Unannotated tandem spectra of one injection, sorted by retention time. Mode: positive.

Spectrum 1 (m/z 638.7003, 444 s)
m/e        Relative
89.0851    0.035
133.1229   0.039
311.3836   0.056
339.4215   1.000
621.6723   0.087
638.7031   0.082

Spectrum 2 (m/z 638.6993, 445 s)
m/e        Relative
133.1222   0.039
311.3825   0.037
339.4211   1.000
621.6675   0.070
635.6359   0.034
638.7068   0.048

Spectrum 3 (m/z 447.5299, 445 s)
m/e        Relative
81.0919    0.078
89.0850    1.000
91.0798    0.081
107.0769   0.051
107.1032   0.059
128.0961   0.056
131.1222   0.051
133.1239   0.383
134.1295   0.055
135.1170   0.054
165.1335   0.072
169.1313   0.051
170.1427   0.089
177.1631   0.052
184.1622   0.095
195.1773   0.407
205.1775   0.072
221.1761   0.052
228.1640   0.161
404.4387   0.065
405.4515   0.063
428.4866   0.083

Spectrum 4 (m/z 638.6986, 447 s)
m/e        Relative
89.0846    0.042
311.3802   0.092
339.4198   1.000
340.4229   0.205
621.6656   0.076
635.6277   0.054
636.6282   0.047
638.6930   0.031

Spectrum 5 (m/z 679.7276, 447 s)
m/e        Relative
81.0942    0.049
84.0694    0.036
117.1219   0.035
282.3537   0.042
308.3800   0.058
311.3787   0.038
326.3947   0.100
339.4200   0.092
520.6516   0.115
536.6501   0.060
537.6574   0.045
538.6688   1.000
539.6730   0.336
540.6768   0.046
679.7191   0.041

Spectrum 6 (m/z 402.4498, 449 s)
m/e        Relative
80.0717    0.051
83.1083    0.014
89.0843    0.061
95.1143    0.026
120.1159   0.023
122.1316   0.058
134.1335   0.104
135.1398   0.014
136.1514   0.024
138.0947   0.024
148.1543   0.025
151.1386   0.046
162.1381   0.014
168.1520   0.044
180.1521   0.237
181.1585   0.030
194.1689   0.015
302.3697   0.021
356.4289   0.136
357.4309   0.016
400.4752   0.018
402.4487   1.000

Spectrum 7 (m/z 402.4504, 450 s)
m/e        Relative
80.0746    0.053
81.0936    0.038
89.0848    0.099
94.0928    0.015
95.1095    0.013
122.1318   0.053
133.1238   0.037
134.1339   0.038
135.1390   0.013
136.1581   0.017
137.1530   0.022
148.1542   0.013
151.1371   0.051
152.1452   0.021
162.1720   0.024
180.0080   0.013
180.1517   0.155
302.3660   0.018
314.3702   0.018
356.4294   0.078
383.4459   0.014
402.4496   1.000

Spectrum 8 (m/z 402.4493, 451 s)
m/e        Relative
80.0709    0.048
89.0857    0.168
90.0878    0.028
95.1123    0.047
97.1282    0.022
107.0993   0.050
109.0946   0.023
122.1319   0.047
133.1254   0.031
134.1325   0.054
136.1495   0.084
151.1407   0.078
152.1445   0.024
168.1489   0.029
175.1617   0.027
180.1524   0.217
189.1277   0.020
203.1447   0.023
331.9087   0.029
356.4308   0.114
400.4760   0.034
402.4500   1.000

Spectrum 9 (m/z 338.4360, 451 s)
m/e        Relative
81.0941    0.334
83.1094    1.000
93.0955    0.300
95.1127    0.473
97.1284    0.761
100.1041   0.336
109.1319   0.338
111.1111   0.227
111.1477   0.388
114.1226   0.361
121.1356   0.382
123.1484   0.229
125.1310   0.275
128.1431   0.443
135.1547   0.413
142.1625   0.436
149.1741   0.456
170.2019   0.261
184.2213   0.310
198.2402   0.310
226.2804   0.250
254.3183   0.276

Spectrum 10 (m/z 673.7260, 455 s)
m/e        Relative
95.1132    0.079
109.1338   0.075
135.1590   0.062
145.1426   0.103
163.1911   0.074
201.2178   0.068
213.2224   0.070
215.2021   0.086
227.2058   0.071
245.2219   0.159
265.3307   0.060
283.3413   0.129
299.3404   0.076
309.3427   0.197
310.3487   0.092
337.3483   0.181
355.3623   1.000
356.3658   0.272
357.3784   0.154
373.3779   0.328
374.3759   0.068
637.6934   0.059

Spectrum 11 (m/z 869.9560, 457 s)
m/e        Relative
99.0121    1.000
117.0278   0.062
267.2462   0.172
435.4815   0.185
436.4863   0.054

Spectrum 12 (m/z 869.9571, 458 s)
m/e        Relative
99.0124    1.000
117.0277   0.094
267.2468   0.205
435.4827   0.259
436.4859   0.057

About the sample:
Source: Homo sapiens
Instrument: maXis
Run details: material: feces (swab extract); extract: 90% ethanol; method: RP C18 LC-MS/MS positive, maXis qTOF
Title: AMG 500 antibiotics 09222016
Repository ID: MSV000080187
